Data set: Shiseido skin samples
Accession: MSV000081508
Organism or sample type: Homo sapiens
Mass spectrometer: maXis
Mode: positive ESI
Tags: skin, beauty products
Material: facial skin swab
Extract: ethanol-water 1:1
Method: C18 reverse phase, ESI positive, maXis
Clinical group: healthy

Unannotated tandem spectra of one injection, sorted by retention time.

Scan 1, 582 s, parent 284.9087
80.9494  63
90.9727  100
216.8756  49
216.9236  72
229.8817  56
233.8992  39
253.8851  16
269.1602  25
279.9067  58

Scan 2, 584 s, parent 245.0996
90.9760  13
107.9693  20
118.1562  4
124.0850  20
161.0152  22
245.1024  100

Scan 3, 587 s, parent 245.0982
107.9675  15
162.1009  13
179.9761  15
188.0977  13
216.0804  10
245.0961  100

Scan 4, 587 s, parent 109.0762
98.9632  14
109.0755  100

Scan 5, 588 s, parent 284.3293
133.0842  6
178.1941  2
237.8888  6
247.0854  8
279.9103  8
284.3322  100

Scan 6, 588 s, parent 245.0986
114.1306  11
121.1021  20
158.9591  17
173.1005  15
197.9958  17
203.1277  9
245.0989  100

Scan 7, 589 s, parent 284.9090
80.9485  100
158.9648  43
182.0959  75
258.8732  36
262.8924  25
263.8910  47
264.9679  42
279.9049  68
283.2719  48

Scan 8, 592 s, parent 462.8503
90.9797  46
123.0428  17
158.9609  100
176.9205  17
188.9052  14
190.9094  17
226.9490  54
294.9389  39
305.2014  12
326.8816  28
329.1670  13
422.9548  13
461.2248  19
461.2646  20

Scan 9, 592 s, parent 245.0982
107.9662  38
124.0847  17
153.0229  5
176.0624  27
185.8920  22
203.0840  24
214.0957  25
226.1827  19
245.1004  100

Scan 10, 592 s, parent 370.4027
132.9852  9
187.9711  3
202.9999  30
203.0627  13
206.8972  10
234.1225  16
322.9908  9
324.8983  3
368.0099  7
368.7693  3
370.4048  100

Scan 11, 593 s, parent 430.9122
80.9509  9
158.9660  42
226.0707  14
226.9520  100
227.9532  3
262.1435  7
264.9985  8
294.9408  16
311.2873  15
363.9252  6
428.3862  11
428.7309  10
429.1985  6
429.2727  20

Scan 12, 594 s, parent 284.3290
80.9495  4
158.9660  3
216.9227  17
216.9641  3
223.1058  3
239.1412  3
240.2651  2
240.9057  4
282.2728  3
284.3308  100

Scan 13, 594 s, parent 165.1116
124.0845  27
148.0818  24
165.1104  100

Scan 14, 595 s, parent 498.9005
90.9766  29
101.0689  11
158.9627  29
196.8330  11
197.0321  9
226.9523  100
240.9143  12
294.9399  14
297.0946  16
300.8747  21
322.8717  10
340.8813  11
362.9282  10
481.7260  10

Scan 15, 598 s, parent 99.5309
78.0025  4
79.0182  47
82.0136  3
87.0037  6
88.0233  95
88.9519  3
89.0035  4
90.1215  4
91.0277  3
96.0038  3
97.0098  27
97.0288  100
98.0065  25
98.0280  4

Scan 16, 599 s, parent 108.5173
87.0040  75
88.0046  26
89.0147  36
89.9616  51
90.9490  17
91.0059  25
91.0998  19
96.0081  53
98.0165  100
98.0529  40
98.9621  42

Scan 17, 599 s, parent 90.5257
79.0192  19
87.0059  12
88.0230  100
88.0923  4

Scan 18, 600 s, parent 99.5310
74.9389  9
78.0007  6
79.0174  45
80.9418  4
83.9966  5
87.0028  47
88.0228  100
90.0088  6
94.9441  3
96.0093  33
97.0117  13
97.0291  65
98.0068  7

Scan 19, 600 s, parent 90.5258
79.0190  43
88.0234  100
88.0645  3
